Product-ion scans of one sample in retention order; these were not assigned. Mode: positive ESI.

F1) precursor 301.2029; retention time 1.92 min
301.201; 100%
299.184; 9%
192.984; 8%
156.962; 8%
175.118; 8%
286.153; 6%
174.972; 6%
157.964; 3%

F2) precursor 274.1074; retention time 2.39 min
187.036; 100%
200.085; 90%
274.105; 19%
141.011; 18%
244.075; 13%
188.039; 9%
185.059; 8%
189.035; 7%
201.091; 7%
171.075; 6%
242.113; 5%
244.129; 4%
143.045; 4%
130.050; 4%
202.099; 4%
143.081; 4%
215.066; 3%
139.051; 3%
215.033; 3%

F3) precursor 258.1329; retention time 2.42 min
171.063; 100%
104.107; 35%
155.068; 24%
258.130; 9%
124.999; 9%
172.066; 8%
228.098; 8%
184.073; 7%

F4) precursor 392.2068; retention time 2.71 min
204.088; 100%
333.130; 18%
287.125; 12%
205.091; 10%
305.135; 6%
334.134; 4%

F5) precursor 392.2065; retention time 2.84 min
204.088; 100%
333.131; 17%
287.125; 12%
205.091; 10%
305.135; 6%
334.134; 4%
132.102; 4%

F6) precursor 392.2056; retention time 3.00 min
204.088; 100%
333.131; 18%
287.125; 12%
205.090; 10%
305.135; 6%
334.133; 4%

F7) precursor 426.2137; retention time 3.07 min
184.083; 100%
184.060; 36%
220.082; 24%
367.136; 22%
138.055; 19%
334.115; 14%
185.084; 8%
335.112; 7%
349.125; 7%
141.076; 5%
426.211; 4%
156.065; 4%

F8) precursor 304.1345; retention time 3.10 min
228.117; 100%
272.106; 15%
229.120; 15%
141.011; 9%
199.077; 8%
304.132; 7%
230.130; 5%

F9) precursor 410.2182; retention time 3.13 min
351.141; 100%
305.135; 27%
352.144; 19%
323.145; 19%
222.098; 12%
307.152; 9%
410.216; 7%
173.021; 5%
306.138; 4%
164.056; 4%
120.081; 3%

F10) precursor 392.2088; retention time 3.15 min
204.088; 100%
333.130; 19%
287.125; 12%
205.090; 10%
305.136; 6%
334.134; 4%

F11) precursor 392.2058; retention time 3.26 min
204.088; 100%
333.131; 18%
287.124; 13%
205.091; 10%
305.135; 7%
334.132; 4%

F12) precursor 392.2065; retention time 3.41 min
204.088; 100%
333.131; 17%
287.125; 13%
205.091; 10%
305.136; 5%
334.133; 3%

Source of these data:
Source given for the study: freshwater phytoplankton environmental sample
Instrument: impact
Setting: eutrophic fishpond
Material: plankton net biomass from pond surface water
Extract: 75% methanol in water
Method: C18 reversed-phase, ESI positive, Bruker Impact HD QTOF
Title: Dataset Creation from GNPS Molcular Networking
